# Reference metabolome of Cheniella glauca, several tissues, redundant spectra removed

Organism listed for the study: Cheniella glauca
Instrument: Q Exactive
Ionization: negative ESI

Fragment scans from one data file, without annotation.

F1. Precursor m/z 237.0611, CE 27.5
> 237.0610,0.109
> 129.0183,0.109
> 101.0234,0.020
> 89.0231,0.015
> 88.0109,0.017
> 87.0075,1.000
> 85.0282,0.037
> 78.9577,0.095
> 75.0074,0.154
> 72.9917,0.012
> 71.0126,0.044
> 59.0125,0.048
> 57.0333,0.025

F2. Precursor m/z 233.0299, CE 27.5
> 173.0450,0.134
> 150.9842,0.097
> 129.0178,0.200
> 111.0080,0.221
> 99.0078,0.117
> 83.0125,0.124
> 71.0124,0.407
> 59.0125,1.000
> 57.0331,0.124

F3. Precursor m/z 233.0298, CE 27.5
> 141.6157,0.293
> 115.7848,0.364
> 71.5651,0.524
> 71.0127,0.702
> 59.0125,1.000
> 54.6835,0.315

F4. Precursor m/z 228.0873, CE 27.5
> 228.0870,0.158
> 184.0969,0.026
> 133.0323,0.012
> 132.0291,0.573
> 115.0026,0.138
> 114.0185,0.070
> 113.0597,0.067
> 112.0756,0.022
> 96.9921,0.017
> 89.0425,0.012
> 88.0391,1.000
> 71.0125,0.086
> 70.0284,0.012
> 59.0124,0.012

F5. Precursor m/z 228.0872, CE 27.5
> 228.0873,0.159
> 184.0971,0.022
> 133.0322,0.023
> 132.0291,0.570
> 115.0026,0.132
> 114.0185,0.065
> 113.0596,0.088
> 112.0758,0.026
> 96.9920,0.013
> 89.0424,0.017
> 88.0391,1.000
> 71.0125,0.085
> 70.0283,0.010
> 59.0124,0.013

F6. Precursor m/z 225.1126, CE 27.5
> 225.1123,0.336
> 207.1023,0.012
> 199.0618,0.012
> 181.1213,0.011
> 165.0912,0.021
> 165.0175,0.017
> 157.0502,0.011
> 152.0829,0.027
> 147.0803,0.027
> 137.0230,0.014
> 101.0230,0.011
> 97.0643,0.033
> 81.0334,0.010
> 65.0129,0.011
> 60.0157,0.015
> 59.0125,1.000
> 57.0332,0.011

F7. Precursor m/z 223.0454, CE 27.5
> 223.0452,1.000
> 205.0345,0.446
> 147.0287,0.218
> 129.0183,0.636
> 125.0233,0.548
> 113.0233,0.091
> 111.0075,0.098
> 103.0023,0.098
> 99.0075,0.132
> 96.9681,0.158
> 87.0074,0.142
> 85.0281,0.505
> 81.0334,0.153
> 78.9577,0.340
> 75.0073,0.087
> 72.9917,0.422
> 71.0125,0.287
> 59.0125,0.126

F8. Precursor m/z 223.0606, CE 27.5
> 223.0605,0.755
> 205.0501,0.029
> 180.0753,0.023
> 179.1068,0.022
> 179.0701,0.058
> 164.0428,0.065
> 163.0391,1.000
> 162.0634,0.040
> 161.0599,0.648
> 135.0444,0.076
> 134.0679,0.035
> 133.0649,0.426
> 118.0727,0.019
> 117.0698,0.260
> 92.0574,0.054
> 91.0540,0.773
> 87.0075,0.234
> 59.0123,0.031

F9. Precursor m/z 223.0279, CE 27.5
> 223.0278,1.000
> 208.0367,0.006
> 207.9967,0.006
> 206.9965,0.050
> 193.0135,0.007
> 150.9877,0.009
> 150.0081,0.010
> 149.0086,0.134
> 93.0001,0.137
> 75.9609,0.007
> 74.9894,0.123
> 59.9659,0.008
> 59.0126,0.010

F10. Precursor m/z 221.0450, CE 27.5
> 221.0450,0.082
> 203.1070,0.045
> 203.0342,0.149
> 179.1072,0.041
> 177.0908,0.018
> 165.0912,0.026
> 163.0753,0.054
> 161.0959,0.022
> 151.0753,0.021
> 135.0439,0.022
> 133.0648,0.069
> 123.0804,0.020
> 116.0575,0.061
> 115.0542,1.000
> 91.0542,0.026
> 71.0125,0.030
> 59.0125,0.057
> 57.0332,0.069

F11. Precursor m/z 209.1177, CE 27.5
> 209.1176,0.170
> 194.0576,0.015
> 183.0661,0.022
> 165.1277,0.039
> 164.9402,0.053
> 156.0557,0.014
> 136.0156,0.011
> 124.0393,0.014
> 122.0315,0.031
> 121.0284,0.602
> 120.0206,0.013
> 109.0648,0.030
> 97.0643,0.023
> 81.0333,0.015
> 80.0253,0.010
> 60.0159,0.019
> 59.0125,1.000
> 57.0333,0.025

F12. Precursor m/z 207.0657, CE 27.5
> 207.0656,0.167
> 193.0455,0.075
> 192.0420,1.000
> 177.0184,0.118
> 164.0469,0.031
> 149.0234,0.021
> 134.0319,0.022
> 133.0284,0.364
> 105.0334,0.049

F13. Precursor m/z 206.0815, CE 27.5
> 206.0811,0.346
> 192.0412,0.025
> 189.0812,0.012
> 188.0792,0.093
> 177.0505,0.039
> 177.0181,0.019
> 165.0741,0.052
> 164.0707,1.000
> 162.0905,0.011
> 148.0477,0.023
> 147.0440,0.381
> 135.0438,0.022
> 117.0176,0.027
> 91.0541,0.045
> 72.0077,0.064
> 70.0285,0.129
> 59.0122,0.010
> 58.0284,0.351

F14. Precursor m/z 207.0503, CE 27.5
> 207.0501,0.048
> 192.0422,0.012
> 189.0396,0.018
> 118.0215,0.033
> 117.0545,0.015
> 117.0182,1.000
> 113.0232,0.011
> 101.9947,0.017
> 99.0075,0.032
> 89.0231,0.096
> 87.0076,0.018
> 83.0126,0.023
> 78.9577,0.011
> 73.0282,0.043
> 72.9917,0.055
> 71.0125,0.079
> 59.0125,0.224
> 58.0047,0.048

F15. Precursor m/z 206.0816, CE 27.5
> 206.0816,0.346
> 188.0788,0.011
> 165.0741,0.051
> 164.0708,1.000
> 162.0911,0.016
> 148.0486,0.016
> 147.0442,0.394
> 135.0443,0.016
> 117.0183,0.011
> 91.0540,0.104
> 72.0077,0.051
> 70.0285,0.142
> 58.0285,0.375

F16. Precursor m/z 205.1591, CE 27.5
> 205.1591,1.000
> 189.1280,0.017

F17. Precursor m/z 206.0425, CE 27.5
> 206.0420,0.395
> 192.0423,0.220
> 157.0131,0.257
> 145.0132,0.580
> 144.0047,0.242
> 130.9974,1.000
> 129.0182,0.154
> 117.0181,0.382
> 116.0058,0.273
> 115.0024,0.148
> 103.0024,0.146
> 99.0077,0.158
> 87.0073,0.566
> 75.0074,0.234
> 72.9918,0.406
> 71.0125,0.308
> 70.9602,0.130
> 59.0125,0.487

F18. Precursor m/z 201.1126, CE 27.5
> 201.1126,1.000
> 183.1019,0.280
> 175.0610,0.042
> 174.0656,0.050
> 173.0601,0.022
> 160.0504,0.026
> 157.1223,0.027
> 140.1151,0.060
> 139.1118,0.932
> 137.0963,0.032
> 133.0396,0.030
> 132.0552,0.051
> 111.0803,0.061
> 106.0401,0.029
> 82.0397,0.028
> 65.0133,0.040
> 59.0125,0.307
> 57.0332,0.073

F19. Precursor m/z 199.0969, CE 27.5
> 199.0968,0.083
> 173.0464,0.010
> 172.0497,0.021
> 157.0508,0.018
> 156.1103,0.058
> 155.1068,1.000
> 137.0961,0.067
> 130.0397,0.011
> 99.0074,0.012
> 89.0134,0.010
> 65.9971,0.012
> 65.0131,0.020
> 59.0123,0.010

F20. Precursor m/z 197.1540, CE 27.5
> 197.1541,0.050
> 182.0210,0.175
> 166.9978,0.083
> 166.1308,0.071
> 165.1277,1.000
> 163.1119,0.098
> 162.8386,0.069
> 153.1272,0.036
> 123.0078,0.117
> 111.0804,0.226
> 109.0648,0.049
> 97.0646,0.277
> 95.0491,0.059
> 95.0125,0.036
> 83.0490,0.124
> 70.0116,0.065
> 59.0125,0.033
> 57.0333,0.033

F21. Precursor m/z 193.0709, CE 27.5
> 193.0714,0.445
> 161.0445,1.000
> 155.0338,0.161
> 141.0183,0.337
> 125.0234,0.346
> 113.0232,0.201
> 112.0152,0.138
> 101.0232,0.948
> 99.0075,0.752
> 97.0283,0.480
> 95.0125,0.177
> 87.0075,0.784
> 85.0282,0.967
> 83.0126,0.300
> 73.0282,0.901
> 71.0125,0.817
> 69.0331,0.346
> 59.0125,0.564

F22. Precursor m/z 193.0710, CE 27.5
> 193.0710,0.597
> 161.0446,1.000
> 155.0339,0.119
> 141.0184,0.202
> 125.0233,0.210
> 113.0232,0.110
> 101.0232,0.636
> 99.0076,0.401
> 97.0283,0.239
> 95.0126,0.098
> 87.0075,0.427
> 85.0282,0.516
> 83.0126,0.196
> 73.0282,0.459
> 72.9918,0.089
> 71.0125,0.430
> 69.0332,0.167
> 59.0125,0.286

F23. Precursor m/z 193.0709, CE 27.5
> 193.0709,0.292
> 161.0446,0.765
> 155.0340,0.162
> 141.0185,0.266
> 125.0233,0.297
> 113.0232,0.197
> 101.0232,1.000
> 99.0075,0.849
> 97.0282,0.418
> 95.0126,0.207
> 87.0075,0.704
> 85.9997,0.136
> 85.0282,0.946
> 83.0126,0.337
> 73.0282,0.821
> 71.0125,0.736
> 69.0332,0.272
> 59.0125,0.549

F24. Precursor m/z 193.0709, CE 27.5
> 193.0709,0.491
> 161.0445,1.000
> 149.0598,0.462
> 147.0441,0.300
> 141.0182,0.282
> 133.0284,0.377
> 125.0233,0.314
> 101.0232,0.958
> 99.0075,0.886
> 97.0283,0.374
> 93.0333,0.594
> 87.0075,0.710
> 85.0282,0.912
> 83.0126,0.404
> 73.0281,0.843
> 71.0125,0.892
> 69.0332,0.316
> 59.0124,0.659

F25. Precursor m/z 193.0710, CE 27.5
> 193.0711,0.642
> 161.0447,1.000
> 155.0340,0.095
> 141.0184,0.180
> 125.0234,0.165
> 113.0232,0.084
> 101.0232,0.539
> 99.0076,0.328
> 97.0283,0.194
> 95.0126,0.074
> 87.0075,0.308
> 85.0282,0.375
> 83.0126,0.144
> 73.0282,0.312
> 71.0125,0.319
> 69.0333,0.107
> 59.0125,0.221
> 57.0332,0.051

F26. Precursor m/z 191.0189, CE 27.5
> 191.0190,0.077
> 173.0083,0.019
> 154.9973,0.014
> 131.0340,0.016
> 129.0183,0.053
> 117.0182,0.011
> 112.0111,0.035
> 111.0076,1.000
> 101.0231,0.010
> 88.0110,0.012
> 87.0075,0.547
> 86.0315,0.012
> 85.0282,0.325
> 73.0280,0.018
> 72.9918,0.014
> 67.0175,0.040
> 59.0125,0.010
> 57.0332,0.087

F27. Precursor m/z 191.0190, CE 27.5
> 191.0190,0.128
> 173.0082,0.024
> 154.9975,0.010
> 130.9978,0.010
> 129.0183,0.068
> 112.0110,0.039
> 111.0076,1.000
> 87.0075,0.417
> 85.0282,0.272
> 67.0175,0.010
> 57.0332,0.048

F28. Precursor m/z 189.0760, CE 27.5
> 189.0760,0.415
> 171.0654,0.058
> 145.0861,0.049
> 130.0580,0.039
> 129.0546,1.000
> 128.0790,0.015
> 127.0754,0.281
> 100.0838,0.012
> 99.0803,0.253
> 71.0489,0.011
> 59.0124,0.029
> 57.0332,0.023

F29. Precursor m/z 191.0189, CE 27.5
> 191.0190,0.072
> 173.0081,0.023
> 154.9972,0.022
> 129.0182,0.054
> 117.0183,0.022
> 112.0109,0.042
> 111.0076,1.000
> 101.0232,0.011
> 99.0074,0.015
> 93.0334,0.012
> 87.0074,0.516
> 86.0314,0.013
> 85.0282,0.372
> 73.0282,0.027
> 72.9918,0.027
> 67.0177,0.029
> 59.0124,0.017
> 57.0332,0.076

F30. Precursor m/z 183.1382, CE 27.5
> 183.1382,1.000
> 168.0056,0.008
> 140.0107,0.008

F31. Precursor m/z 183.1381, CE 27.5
> 183.1382,1.000
> 168.0052,0.039
> 157.0504,0.025
> 156.0555,0.025
> 143.0479,0.011
> 142.0401,0.010
> 140.0107,0.024
> 139.0027,0.016
> 136.9870,0.010
> 130.0401,0.007
> 127.0025,0.008
> 124.0157,0.013
> 115.0291,0.007
> 111.0079,0.021
> 89.0132,0.007
> 71.0126,0.007
> 65.0131,0.013
> 59.0125,0.011

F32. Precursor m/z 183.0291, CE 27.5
> 183.0291,1.000
> 169.0087,0.014
> 168.0055,0.229
> 154.9978,0.018
> 140.0105,0.260
> 139.0027,0.146
> 136.9870,0.096
> 127.0027,0.068
> 124.0155,0.164
> 123.0076,0.021
> 111.0076,0.172
> 109.9997,0.027
> 83.0125,0.027
> 82.0046,0.016
> 72.9919,0.017
> 71.0125,0.015
> 68.9968,0.013
> 65.0018,0.014

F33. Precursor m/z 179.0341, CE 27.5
> 179.0341,0.179
> 161.0445,0.051
> 136.0474,0.054
> 135.0441,1.000
> 134.0363,0.059
> 125.0232,0.012
> 117.0183,0.017
> 107.0491,0.016
> 101.0233,0.010
> 99.0075,0.025
> 97.0283,0.010
> 87.0075,0.096
> 85.0282,0.021
> 71.0125,0.027
> 59.0125,0.020

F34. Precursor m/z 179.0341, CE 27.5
> 179.0342,0.196
> 161.0446,0.014
> 136.0475,0.060
> 135.0441,1.000
> 134.0364,0.049
> 107.0487,0.015
> 87.0073,0.019

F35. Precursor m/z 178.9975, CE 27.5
> 178.9978,0.501
> 169.0133,0.354
> 161.0448,0.075
> 152.0063,0.054
> 151.0026,1.000
> 121.0281,0.031
> 117.0182,0.024
> 108.0160,0.019
> 107.0126,0.487
> 99.0074,0.034
> 87.0076,0.125
> 85.0281,0.028
> 83.0125,0.251
> 73.0280,0.021
> 71.0124,0.046
> 65.0019,0.238
> 63.0227,0.491
> 59.0123,0.018

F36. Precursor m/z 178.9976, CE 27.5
> 178.9977,0.335
> 169.0133,0.246
> 161.0446,0.063
> 152.0063,0.059
> 151.0027,1.000
> 117.0183,0.022
> 108.0161,0.018
> 107.0127,0.518
> 99.0076,0.024
> 87.0074,0.089
> 85.0282,0.021
> 83.0125,0.243
> 73.0282,0.015
> 71.0124,0.023
> 65.0019,0.279
> 64.0260,0.016
> 63.0227,0.398
> 59.0125,0.015

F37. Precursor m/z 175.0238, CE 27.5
> 175.0242,0.213
> 148.0508,0.038
> 134.0353,0.045
> 133.0510,0.019
> 116.0061,0.029
> 115.0026,0.935
> 112.9869,0.018
> 106.0400,0.028
> 88.0108,0.023
> 87.0075,1.000
> 85.0282,0.037
> 83.0126,0.021
> 73.0281,0.040
> 72.9918,0.046
> 71.0125,0.417
> 65.9971,0.019
> 65.0131,0.038
> 59.0125,0.253

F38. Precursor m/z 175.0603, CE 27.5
> 175.0603,0.480
> 157.0496,0.100
> 131.0703,0.084
> 129.0546,0.013
> 116.0423,0.037
> 115.0389,1.000
> 114.0631,0.018
> 113.0596,0.408
> 87.0438,0.015
> 87.0076,0.011
> 86.0681,0.011
> 85.0646,0.416
> 71.0124,0.010
> 59.0125,0.049
> 57.0332,0.010

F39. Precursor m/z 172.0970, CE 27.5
> 172.0969,0.113
> 151.0027,0.021
> 147.0441,0.030
> 146.0350,0.018
> 140.0107,0.018
> 139.0026,0.016
> 131.0897,0.039
> 130.0862,1.000
> 130.0407,0.013
> 128.1068,0.025
> 123.0076,0.034
> 119.0490,0.015
> 93.0333,0.077
> 71.0125,0.028
> 67.0176,0.023
> 65.0132,0.020
> 59.0126,0.018
> 58.0285,0.015

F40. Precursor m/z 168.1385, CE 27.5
> 168.1385,0.062
> 125.0233,0.686
> 124.0157,0.010
> 97.0284,0.040
> 81.0333,0.013
> 69.0333,0.051
> 59.0318,0.017
> 58.0285,1.000

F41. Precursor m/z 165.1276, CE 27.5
> 165.1275,0.185
> 150.0312,0.111
> 137.0233,0.120
> 135.0442,0.139
> 123.0440,0.045
> 122.0320,0.044
> 121.0284,1.000
> 111.0805,0.118
> 109.0285,0.044
> 107.0490,0.070
> 97.0645,0.098
> 95.0490,0.042
> 93.0333,0.076
> 83.0489,0.083
> 81.0332,0.044
> 77.0384,0.064
> 59.0125,0.045
> 57.0332,0.045

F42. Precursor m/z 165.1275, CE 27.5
> 165.1275,0.883
> 150.0310,0.109
> 147.0442,0.045
> 137.0235,0.161
> 135.0442,0.146
> 123.0440,0.049
> 122.0320,0.059
> 121.0284,1.000
> 111.0803,0.494
> 109.0284,0.050
> 107.0490,0.088
> 97.0647,0.053
> 93.0332,0.087
> 83.0489,0.063
> 77.0383,0.056
> 71.0124,0.044
> 59.0125,0.051
> 57.0332,0.286

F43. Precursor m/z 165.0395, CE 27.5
> 165.0396,0.693
> 147.0288,0.095
> 135.0289,0.020
> 129.0183,0.077
> 121.0285,0.021
> 117.0182,0.032
> 105.0181,0.734
> 101.0232,0.046
> 99.0074,0.095
> 89.0231,0.044
> 88.0108,0.021
> 87.0075,1.000
> 75.0074,0.840
> 73.0281,0.032
> 72.9918,0.105
> 71.0125,0.118
> 59.0125,0.107
> 55.0176,0.027

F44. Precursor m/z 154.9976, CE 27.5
> 154.9977,0.702
> 140.0107,0.109
> 127.0027,0.178
> 123.0076,0.040
> 114.0548,0.039
> 112.0157,0.034
> 111.0079,0.052
> 99.0076,0.030
> 95.0126,0.044
> 93.0335,0.019
> 83.0126,0.535
> 71.0125,0.165
> 70.9784,0.024
> 68.9968,0.013
> 67.0176,0.024
> 65.0020,0.012
> 56.0209,0.032
> 55.0176,1.000

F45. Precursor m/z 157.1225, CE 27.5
> 157.1224,1.000
> 130.0400,0.013
> 127.0025,0.026
> 115.0288,0.007
> 115.0025,0.008
> 113.0959,0.014
> 113.0598,0.007
> 112.9213,0.012
> 111.0802,0.007
> 99.0075,0.012
> 96.9589,0.012
> 85.0281,0.010
> 84.9918,0.038
> 75.0073,0.020
> 71.0123,0.012
> 69.0332,0.012
> 68.9969,0.012
> 59.0125,0.059

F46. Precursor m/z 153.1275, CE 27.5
> 153.1275,0.231
> 151.0025,0.020
> 137.9948,0.132
> 125.0234,0.036
> 124.0394,0.023
> 110.0315,0.059
> 109.9996,0.064
> 109.0649,0.015
> 109.0283,1.000
> 108.0206,0.072
> 99.0804,0.025
> 97.0646,0.067
> 97.0283,0.017
> 83.0127,0.012
> 82.0285,0.016
> 81.0332,0.033
> 69.0331,0.011
> 65.0019,0.013

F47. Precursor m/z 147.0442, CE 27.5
> 147.0440,1.000
> 120.0187,0.135
> 119.0491,0.304
> 106.0398,0.204
> 105.0444,0.195
> 105.0322,0.088
> 71.0961,0.226
> 65.9971,0.142
> 65.0131,0.303
> 56.0225,0.078

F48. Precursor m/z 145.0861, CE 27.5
> 145.0860,0.320
> 127.0754,0.024
> 119.0240,0.047
> 118.0400,0.134
> 118.0291,0.046
> 117.0337,0.053
> 102.0546,0.018
> 100.0837,0.061
> 99.0803,1.000
> 97.0646,0.061
> 91.0289,0.019
> 90.0084,0.014
> 83.0490,0.014
> 77.0132,0.035
> 66.0085,0.012
> 65.9971,0.022
> 65.0132,0.050
> 64.0178,0.025

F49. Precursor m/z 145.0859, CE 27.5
> 145.0860,0.359
> 127.0754,0.013
> 119.0240,0.016
> 118.0400,0.048
> 118.0285,0.031
> 100.0836,0.060
> 99.0803,1.000
> 97.0647,0.028
> 83.0489,0.014
> 77.0131,0.012
> 65.9972,0.010
> 65.0130,0.021

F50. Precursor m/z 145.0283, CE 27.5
> 145.0286,0.379
> 119.0240,0.023
> 118.0384,0.086
> 118.0285,0.034
> 117.0335,1.000
> 89.0383,0.015
> 77.0130,0.011
> 65.9970,0.010
> 65.0130,0.018
> 64.0177,0.016

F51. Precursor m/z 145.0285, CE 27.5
> 145.0283,0.427
> 130.0275,0.016
> 119.0239,0.035
> 118.0380,0.068
> 118.0286,0.119
> 117.0334,1.000
> 116.0242,0.023
> 105.0324,0.016
> 101.0598,0.012
> 99.0801,0.011
> 91.0291,0.022
> 90.0338,0.015
> 90.0087,0.025
> 77.0132,0.022
> 71.0124,0.010
> 66.0084,0.019
> 65.9972,0.024
> 65.0131,0.043

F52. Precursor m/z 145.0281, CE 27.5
> 145.0285,0.375
> 118.0374,0.071
> 118.0286,0.021
> 117.0334,1.000
> 99.0804,0.035
> 89.0384,0.020
> 65.0132,0.013

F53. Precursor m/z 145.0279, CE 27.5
> 145.0286,0.353
> 119.0240,0.026
> 118.0388,0.104
> 118.0286,0.034
> 117.0334,1.000
> 116.0244,0.011
> 105.0442,0.011
> 102.0547,0.010
> 91.0287,0.011
> 89.0382,0.012
> 77.0132,0.021
> 70.0149,0.014
> 65.0133,0.020
> 64.0177,0.014

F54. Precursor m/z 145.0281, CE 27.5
> 145.0285,0.375
> 118.0374,0.071
> 118.0286,0.021
> 117.0334,1.000
> 99.0804,0.035
> 89.0384,0.020
> 65.0132,0.013

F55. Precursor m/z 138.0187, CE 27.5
> 138.0186,1.000
> 111.0076,0.025
> 109.0239,0.043
> 108.0205,0.740
> 94.0368,0.012
> 67.0175,0.008

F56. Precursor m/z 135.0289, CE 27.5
> 135.0288,0.213
> 117.0185,0.013
> 108.0205,0.017
> 93.0334,0.013
> 89.0232,0.081
> 87.0075,0.012
> 85.0282,0.028
> 76.0109,0.020
> 75.0074,1.000
> 73.0281,0.013
> 72.9918,0.155
> 71.0124,0.053
> 59.0125,0.084

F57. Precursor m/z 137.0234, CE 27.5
> 137.0234,0.156
> 94.0366,0.068
> 93.0333,1.000
> 65.0383,0.014

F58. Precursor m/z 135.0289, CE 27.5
> 135.0288,0.213
> 117.0185,0.013
> 108.0205,0.017
> 93.0334,0.013
> 89.0232,0.081
> 87.0075,0.012
> 85.0282,0.028
> 76.0109,0.020
> 75.0074,1.000
> 73.0281,0.013
> 72.9918,0.155
> 71.0124,0.053
> 59.0125,0.084

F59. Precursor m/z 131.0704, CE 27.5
> 131.0703,0.368
> 129.0547,0.017
> 113.0596,0.013
> 105.0447,0.018
> 104.0240,0.016
> 91.0289,0.054
> 90.0085,0.017
> 89.0132,0.081
> 86.0679,0.049
> 85.0646,1.000
> 85.0283,0.052
> 83.0489,0.017
> 81.0445,0.015
> 77.0132,0.017
> 69.0332,0.019
> 67.0288,0.037
> 65.0131,0.085
> 57.0332,0.013

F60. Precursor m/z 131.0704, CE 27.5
> 131.0703,0.352
> 105.0445,0.014
> 104.0245,0.018
> 91.0288,0.050
> 90.0086,0.018
> 89.0132,0.087
> 87.0439,0.020
> 86.0677,0.047
> 85.0646,1.000
> 85.0283,0.046
> 81.0447,0.017
> 77.0130,0.019
> 69.0332,0.023
> 67.0288,0.042
> 66.0165,0.012
> 65.0131,0.065
> 59.9977,0.011
> 57.0331,0.011
